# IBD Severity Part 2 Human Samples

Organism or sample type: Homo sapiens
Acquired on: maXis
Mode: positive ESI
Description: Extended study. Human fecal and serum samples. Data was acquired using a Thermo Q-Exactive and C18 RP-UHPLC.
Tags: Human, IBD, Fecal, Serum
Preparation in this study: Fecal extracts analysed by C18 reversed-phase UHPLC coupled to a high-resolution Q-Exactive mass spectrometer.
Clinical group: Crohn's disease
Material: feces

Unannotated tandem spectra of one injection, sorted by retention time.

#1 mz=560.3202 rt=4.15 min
87.0440 25
89.0602 95
133.0854 100
144.0756 12
177.1125 30
180.1042 21
199.0970 16
261.1313 25
303.1660 15
305.1586 20
349.1879 28
393.2105 27
432.1299 12
437.2339 50
481.2581 41
525.2888 32
558.2159 15
558.2972 29

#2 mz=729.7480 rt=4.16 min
89.0604 50
131.0724 18
133.0866 100
177.1121 63
261.1327 27
283.1754 27
303.1707 15
305.1564 26
327.2007 19
349.1830 38
371.2284 25
393.2101 48
437.2351 44
481.2632 47
525.2913 32
727.3979 29
727.7200 28
728.0642 28

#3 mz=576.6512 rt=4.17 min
89.0594 71
133.0866 93
144.0775 15
177.1131 42
188.1020 21
199.0961 18
283.1733 16
303.1736 20
331.1709 16
349.1837 29
437.2376 31
438.2407 18
481.2637 40
525.2877 36
569.3126 35
573.2728 19
574.6348 100
574.9685 84

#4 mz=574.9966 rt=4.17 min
89.0599 100
111.0439 19
133.0855 76
144.0758 30
166.0888 18
177.1129 44
217.1043 20
261.1313 28
349.1897 28
437.2371 41
481.2608 56
482.2811 20
503.2464 14
525.2867 41
526.3073 14
569.3129 31
572.2599 18
573.2545 19

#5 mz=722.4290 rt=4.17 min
87.0446 15
89.0600 46
95.0494 9
133.0865 100
177.1122 41
195.1265 11
221.1403 10
239.1525 20
283.1761 30
305.1560 21
327.2022 25
349.1829 23
371.2293 16
393.2098 22
415.2536 10
437.2339 19
481.2602 13
525.2957 12

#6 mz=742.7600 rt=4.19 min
89.0598 65
131.0701 17
133.0860 100
134.0891 18
177.1130 63
221.1441 15
239.1513 15
261.1337 21
283.1771 19
305.1613 23
327.2007 28
349.1865 44
371.2300 21
393.2106 52
437.2363 35
481.2610 32
525.2877 19
644.0132 16

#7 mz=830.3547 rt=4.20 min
124.0790 4
180.1031 70
181.1053 9
303.1710 100
304.1761 18
403.0954 16
528.1788 25
529.1860 8

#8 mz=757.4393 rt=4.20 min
89.0599 29
133.0868 100
175.0952 15
177.1137 39
221.1390 21
283.1768 17
303.1716 13
305.1575 34
349.1852 67
371.2261 14
393.2090 47
394.2139 13
415.2549 28
437.2372 26
481.2618 28
525.2879 35
569.3203 17
755.4033 14

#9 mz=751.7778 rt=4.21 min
87.0450 16
89.0604 54
133.0861 100
177.1126 54
221.1391 13
239.1461 17
265.1695 18
283.1775 25
305.1558 13
309.1908 19
327.2048 26
371.2327 25
393.2086 29
415.2529 25
437.2354 25
459.2780 17
481.2617 24
749.3932 25

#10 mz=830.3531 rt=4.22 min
166.0862 4
180.1021 72
181.1067 6
303.1709 100
304.1745 20
305.1752 3
391.0972 4
403.0948 15
404.1123 4
434.1614 3
528.1758 37
529.1874 8
591.3150 3
621.6329 3
692.8593 4
788.7448 3
827.4283 4
830.3544 4

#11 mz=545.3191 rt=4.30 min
166.0891 6
243.1411 6
271.1433 19
293.1354 7
297.1615 38
298.1749 6
377.0562 6
383.0853 7
401.1104 7
404.1153 6
405.2073 8
406.2108 19
419.2257 16
420.2263 47
421.2344 100
422.2384 29
423.2489 18
545.3116 27

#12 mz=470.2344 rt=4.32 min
152.0570 3
157.0832 3
162.0910 3
164.0691 4
180.1014 7
266.1163 5
317.1573 9
327.1325 3
345.1449 100
346.1491 41
347.1068 14

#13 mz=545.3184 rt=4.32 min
124.0748 6
202.0717 6
271.1427 28
297.1586 44
298.1670 19
299.1727 6
309.0443 6
404.1935 8
405.2072 8
406.2154 9
414.2761 6
418.2164 9
419.2188 39
420.2263 25
421.2356 100
422.2392 30
428.2809 7
545.3130 14

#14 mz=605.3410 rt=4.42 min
89.0609 4
108.0796 5
124.0752 8
165.9910 4
166.0883 5
180.1018 100
181.1043 11
182.0776 7
290.1057 4
301.1524 10
303.1716 57
305.1566 5
357.1812 58
358.1841 15
464.2198 7
481.2600 5
484.2468 11
605.3406 6

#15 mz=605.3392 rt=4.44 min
124.0771 9
180.1025 100
181.1059 4
182.0782 6
287.1406 4
301.1506 5
302.1583 3
303.1709 63
304.1754 6
317.1467 4
357.1819 32
358.1865 8
361.1833 4
480.2161 4
481.2567 3
484.2433 11

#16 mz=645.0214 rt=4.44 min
173.0925 32
291.1647 39
303.1727 38
329.1468 32
519.1989 35
543.7912 26
642.2019 32
642.2691 33
643.2681 37
643.3497 28
645.0180 100

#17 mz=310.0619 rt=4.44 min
107.0496 11
117.0706 10
123.0013 7
131.0520 7
132.0560 7
145.0644 27
155.0633 4
158.9766 100
159.9817 7
160.9742 58
162.0222 5
162.9691 4
192.0912 4
202.0730 3
203.0837 5
238.0502 4
256.0700 4
291.0349 5

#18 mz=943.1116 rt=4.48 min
160.9753 6
215.1362 7
291.0343 100
292.0367 22
293.0292 53
294.0414 10
295.0298 8
303.1749 6
322.0775 90
323.0780 25
324.0741 30
325.0756 8
326.0681 10
513.5649 7
839.3795 6

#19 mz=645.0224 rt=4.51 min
124.0752 55
138.0954 39
287.1465 41
291.0220 37
303.1702 97
304.1434 40
466.1898 44
515.1703 37
555.8555 42
633.6631 40
643.3290 100

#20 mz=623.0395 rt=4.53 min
289.9446 7
331.9565 6
333.9502 5
351.9631 7
353.9559 5
393.9718 15
413.9802 9
415.9742 15
455.9865 14
475.9934 15
477.9905 34
540.0068 95
541.0107 9
558.0171 23
623.0315 100

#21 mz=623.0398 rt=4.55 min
289.9429 4
290.9294 4
291.9406 4
331.9547 8
333.9492 4
351.9642 5
353.9532 4
393.9704 16
413.9761 8
415.9724 11
455.9872 16
457.9832 4
475.9959 16
477.9901 31
540.0057 78
541.0086 9
558.0176 31
623.0319 100

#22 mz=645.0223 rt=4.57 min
175.0389 41
303.1673 100
402.7110 46
467.2378 52
517.2432 48
521.4562 59
525.8228 41
605.2953 37
622.2278 41
636.8187 41
642.3366 42
643.2305 86

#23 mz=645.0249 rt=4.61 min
295.1383 47
303.1680 100
345.1401 98
376.1125 36
535.0610 33
542.6702 39
546.7301 37
611.2721 54
642.2614 34
642.2975 42
643.2785 51
645.0198 68

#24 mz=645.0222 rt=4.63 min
180.1063 47
280.1219 55
291.1589 41
303.1665 51
304.1728 53
345.1456 46
410.0552 38
489.3561 41
517.1475 55
520.2521 71
521.1921 47
522.2535 59
569.1697 53
589.2996 52
611.2372 47
611.2813 60
612.2965 40
643.2654 100

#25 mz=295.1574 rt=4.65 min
129.0699 20
130.0730 5
158.9763 16
159.9798 11
160.9734 100
161.9772 8
162.9705 15
277.0357 10

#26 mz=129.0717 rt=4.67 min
76.0302 10
77.0383 21
78.0449 23
87.0214 9
102.0468 100
103.0509 16
105.0436 9
126.0476 21
127.0542 68

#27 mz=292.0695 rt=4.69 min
122.9999 4
128.0628 6
129.0700 18
158.9765 100
159.9796 7
160.9736 54

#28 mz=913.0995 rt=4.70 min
158.9761 5
275.0399 61
276.0417 9
277.0363 46
278.0386 7
622.0268 100
623.0397 11

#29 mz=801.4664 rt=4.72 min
180.1024 11
181.0990 7
209.1266 14
303.1707 100
304.1792 15
305.1700 7
374.2076 22
375.2097 8
387.2162 19
388.2088 11
499.2933 22
500.2925 6
511.2930 91
512.2505 5
512.2948 30
513.2932 6
589.2972 5
676.3748 17

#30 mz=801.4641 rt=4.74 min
148.1183 5
165.1408 9
166.0887 5
180.1016 15
209.1263 12
275.0364 7
291.1728 10
303.1692 100
304.1760 22
374.2120 13
387.2135 15
499.2912 29
500.2868 8
511.2898 82
512.2943 29
513.3018 6
676.3674 12
677.3717 5

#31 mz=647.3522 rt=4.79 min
124.0762 4
166.0828 6
347.1335 4
355.1622 4
356.1636 4
381.1817 8
397.1750 27
398.1765 7
399.1874 22
400.1923 5
481.2539 4
522.2604 100
523.2635 38
524.2627 17
525.3069 4
592.1489 4
643.9993 9
647.3494 15

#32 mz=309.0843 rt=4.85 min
84.9579 3
91.0558 4
124.9941 4
129.0697 20
130.0770 3
158.9770 30
159.9783 10
160.9738 100
161.9755 8
162.9715 18
163.9735 3
196.9453 4
199.1051 3
240.0538 3

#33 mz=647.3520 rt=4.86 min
166.0859 4
192.1037 7
234.1128 100
235.1168 16
236.1267 10
355.1734 5
359.1975 31
360.1953 6
381.1849 11
382.1874 5
397.1776 34
398.1804 16
399.1896 24
400.1924 13
522.2604 51
523.2653 31
524.2725 4
647.3481 6

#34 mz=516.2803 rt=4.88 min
89.0583 6
102.0656 4
103.0387 6
133.0886 9
142.9375 16
162.1128 100
163.1153 11
313.1569 12
316.1526 3
356.1710 4
457.1992 12
458.2051 5

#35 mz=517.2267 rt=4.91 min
142.9386 100
160.9504 3
162.1133 11
398.2838 3

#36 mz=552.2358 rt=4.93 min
73.0291 12
89.0595 23
133.0845 34
215.1794 11
395.2256 75
396.2262 19
413.2352 100
414.2385 25
431.2461 52
432.2493 34
449.2549 23
493.1924 55
494.1917 25
511.2025 80
512.2053 25
529.2109 70
530.2166 13
547.2231 18

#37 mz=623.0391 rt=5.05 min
311.9512 4
331.9555 7
351.9597 5
373.9654 4
393.9696 9
413.9784 9
415.9707 10
455.9868 10
457.9837 5
475.9945 15
477.9876 25
540.0059 76
541.0082 6
558.0140 20
559.0210 4
623.0313 100

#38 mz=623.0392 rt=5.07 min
89.0619 5
289.9439 5
331.9523 8
351.9599 7
393.9699 13
413.9788 9
415.9703 15
455.9873 18
457.9798 6
475.9922 20
477.9895 35
478.9881 5
540.0071 91
541.0067 12
558.0165 32
559.0187 4
623.0315 100

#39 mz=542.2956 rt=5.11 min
103.0375 6
162.1125 100
163.1150 10
339.1743 6
381.1889 6
483.2161 12

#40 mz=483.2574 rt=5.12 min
103.0392 7
162.1121 100
163.1181 7
322.1447 11
340.1553 3
424.1783 12
425.1812 5

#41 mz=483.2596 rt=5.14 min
85.0269 4
103.0403 8
109.0990 4
120.0812 3
157.0973 4
162.1126 100
163.1183 15
322.1378 3
347.1961 3
424.1781 11

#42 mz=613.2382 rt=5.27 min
111.0949 7
146.0578 13
158.9058 8
202.0854 33
313.1524 100
314.1539 23
325.1535 68
326.1475 12
343.1667 8
367.1536 5
490.2304 20
491.2348 8
570.1812 6
571.1790 6
610.2104 5

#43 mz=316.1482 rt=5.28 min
120.0800 4
124.0755 24
166.0855 5
178.0524 5
180.1030 100
181.1049 12
204.0331 13
222.0415 23
224.0629 7
240.0555 33
242.0635 4
258.0656 6

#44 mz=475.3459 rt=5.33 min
163.1121 3
181.0829 4
431.2393 5
449.2510 4
472.3013 8
473.3121 12
475.3403 100

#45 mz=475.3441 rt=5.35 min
82.9448 4
120.0893 4
145.0647 5
159.1149 5
395.2282 19
396.2383 5
413.2399 25
414.2401 9
415.2395 5
431.2491 34
432.2459 5
449.2588 31
450.2581 5
467.2703 10
472.3003 5
473.2821 4
473.3275 5
475.3392 100

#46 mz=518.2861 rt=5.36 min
180.1054 4
299.1445 4
395.2276 26
396.2303 7
413.2333 32
414.2382 10
431.2457 79
432.2530 27
447.2412 4
449.2571 71
450.2619 14
451.2644 5
465.2675 9
467.2663 100
468.2734 20
471.2440 5
488.0462 4
515.2882 4

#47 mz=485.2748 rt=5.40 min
103.0392 10
162.1126 100
163.1166 14
324.1614 11
426.1948 19
427.2012 6

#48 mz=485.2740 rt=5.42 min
85.0303 4
103.0396 5
162.1124 100
163.1158 13
324.1660 5
426.1966 10

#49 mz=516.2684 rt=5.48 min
229.1996 3
311.2813 3
365.3194 5
383.3335 4
413.2472 4
429.2343 22
430.2354 5
431.2441 10
447.2435 23
448.2473 11
449.2578 12
463.2853 13
464.2940 8
465.2523 100
466.2559 21
467.2598 7
483.2624 4
514.2921 5

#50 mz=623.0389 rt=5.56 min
331.9561 7
353.9540 4
393.9712 14
413.9765 13
415.9721 12
455.9860 15
457.9836 5
475.9933 12
477.9892 29
478.9803 4
540.0063 84
541.0082 5
558.0193 28
623.0322 100

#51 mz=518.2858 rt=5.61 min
262.2525 5
395.2286 20
396.2300 4
413.2373 59
414.2407 17
415.2422 4
431.2470 100
432.2495 29
447.2417 3
449.2578 84
450.2620 25
451.2680 4
467.2687 53
468.2719 19
469.2706 5
477.2506 4
495.2626 11
496.2751 5

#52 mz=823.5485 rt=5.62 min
357.2821 4
399.3293 3
414.2430 3
417.3461 3
431.2449 6
431.2856 2
435.3409 3
437.2625 4
447.2444 4
449.2581 6
467.2744 6
627.3925 3
787.5264 2
805.5298 8
806.5219 6
807.5369 3
821.5289 8
823.5386 100

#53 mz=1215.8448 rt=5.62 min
821.5198 4
823.5421 100
824.5452 44
825.5435 18
826.5535 5
827.5309 3
829.5421 3

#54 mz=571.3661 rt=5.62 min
155.0715 3
162.1129 7
297.1433 4
413.2356 4
417.2289 3
431.2542 4
432.2560 5
437.2587 8
438.2668 5
467.2652 5
510.3076 3
511.3395 5
513.2396 3
523.3004 8
569.3456 3
571.3604 100

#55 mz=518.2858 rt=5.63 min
262.2535 7
395.2274 18
413.2397 72
414.2381 17
415.2456 7
429.2327 12
431.2483 100
432.2513 33
447.2409 13
449.2584 89
450.2568 24
451.2704 5
465.2534 15
466.2569 5
467.2666 47
468.2695 19
485.2807 4
495.2615 15

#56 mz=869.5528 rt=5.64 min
413.2639 11
415.2847 9
437.2566 11
465.2398 6
473.2375 21
474.2328 6
475.2583 6
477.2400 14
563.6349 6
820.5088 12
821.5185 86
822.5251 41
823.5353 100
824.5399 34
825.5363 15
826.5447 10
843.9052 6
849.5013 6

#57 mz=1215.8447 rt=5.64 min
205.1170 5
413.2834 4
435.2382 9
819.5104 33
820.5106 41
821.5170 100
822.5247 60
823.5251 25
824.5324 13
825.4423 6
825.5264 37
826.5285 18
827.5307 9
828.5459 8
838.5172 5
1211.7810 7
1212.7872 8
1213.8109 7

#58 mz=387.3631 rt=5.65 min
107.0854 22
109.1020 14
119.0861 18
133.1024 16
145.1015 94
147.1164 29
149.1330 36
159.1164 21
161.1344 14
199.1488 27
201.1622 22
213.1636 27
215.1806 31
227.1786 14
268.2650 28
309.2582 100
337.2524 17
355.2628 37

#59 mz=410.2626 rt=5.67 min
145.1010 16
147.1184 7
149.1323 7
215.1801 14
245.1521 8
309.2570 88
310.2619 24
337.2536 33
355.2636 100
356.2686 24
357.2758 13
373.2738 39
374.2780 10
392.2484 37
392.7489 30
401.2517 47
401.7519 21
410.2589 7

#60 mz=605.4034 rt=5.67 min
309.2558 7
355.2622 8
357.2827 6
373.2748 14
374.2729 4
391.2809 11
392.2497 7
392.7498 5
401.2523 25
401.7561 21
402.2552 5
410.2582 100
410.7588 44
411.2618 10
411.7606 6
412.2574 4
419.2605 5
605.3970 35

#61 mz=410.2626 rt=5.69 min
135.1185 8
145.1019 14
149.1311 11
215.1817 15
309.2578 92
310.2600 14
319.2421 9
337.2542 24
338.2585 9
355.2625 100
356.2661 19
373.2729 52
374.2792 9
391.2843 13
392.2469 23
392.7481 13
401.2570 14
401.7573 11

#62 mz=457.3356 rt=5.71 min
147.1198 5
220.1404 3
264.1014 6
313.2293 4
331.2682 5
413.2672 100
414.2717 53
415.2709 8
415.3340 3
431.2724 4
438.2426 3
445.2242 4
457.3331 28

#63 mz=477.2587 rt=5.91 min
214.1130 4
251.0892 5
360.8740 4
395.2260 27
413.2347 32
414.2411 14
415.2346 7
416.2884 5
431.2478 76
432.2522 16
433.2612 5
449.2589 100
450.2632 25
451.2602 5
467.2662 33
468.2665 8
475.3059 5

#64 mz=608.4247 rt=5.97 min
339.2686 5
357.2785 100
358.2827 29
359.2876 5
403.2676 6
403.7726 4
412.2731 10
412.7760 6
421.2808 5
431.2486 5
449.2573 10
467.2714 6
599.4153 4
608.4210 12

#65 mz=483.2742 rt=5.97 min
173.1305 5
251.1219 5
299.2579 34
300.2609 15
312.2515 5
357.2778 10
419.2583 5
429.2112 5
431.2397 6
435.2328 8
437.2650 100
438.2677 42
439.2581 9
447.2460 8
452.7241 5
455.2964 5

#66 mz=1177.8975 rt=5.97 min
357.2793 66
358.2827 17
375.2896 35
376.2928 9
393.3004 6
767.5833 10
768.5863 5
785.5922 100
786.5955 51
787.6000 14

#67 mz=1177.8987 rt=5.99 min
357.2797 67
358.2828 17
375.2900 34
376.2935 9
393.3005 6
767.5833 10
768.5854 5
785.5930 100
786.5964 52
787.6000 15

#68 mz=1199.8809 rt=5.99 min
415.2824 64
416.2862 16
433.2931 10
807.5746 100
808.5776 51
809.5808 14

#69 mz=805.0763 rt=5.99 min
357.2797 9
410.3263 5
413.2657 19
414.2703 5
415.2823 100
416.2862 22
433.2930 17
434.2971 3
607.4092 3
608.4195 28
608.9218 20
609.4237 9
609.9259 3

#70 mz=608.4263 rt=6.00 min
339.2692 5
357.2794 100
358.2821 25
402.2595 3
403.2696 6
411.2634 4
412.2725 9
412.7736 5
421.2784 4
431.2473 5
449.2567 8
467.2687 4
599.4112 3
608.4203 14

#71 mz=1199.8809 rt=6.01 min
413.2672 30
414.2698 8
415.2827 71
416.2856 18
417.2897 3
433.2917 10
805.5590 7
806.5616 4
807.5748 100
808.5790 52
809.5821 14

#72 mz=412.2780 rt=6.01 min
107.0860 4
135.1158 4
147.1176 4
161.1313 6
163.1485 4
195.1385 5
201.1643 4
215.1800 5
221.1532 7
243.2119 6
247.1688 6
261.1855 5
275.2006 3
339.2692 7
355.2639 5
357.2791 100
358.2842 23
359.2860 4

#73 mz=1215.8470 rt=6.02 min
357.2815 5
819.4989 3
821.5230 35
822.5285 18
823.5414 100
824.5410 47
825.5480 14
826.5411 4
827.5471 7
828.5479 4
829.5547 11
830.5692 4

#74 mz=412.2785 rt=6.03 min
121.1026 4
135.1176 6
161.1318 4
167.1064 4
175.1491 5
203.1810 4
215.1805 7
221.1539 6
229.1955 4
243.2135 5
247.1691 10
261.1846 6
275.2011 4
339.2686 9
355.2595 5
357.2794 100
358.2830 28
359.2863 5
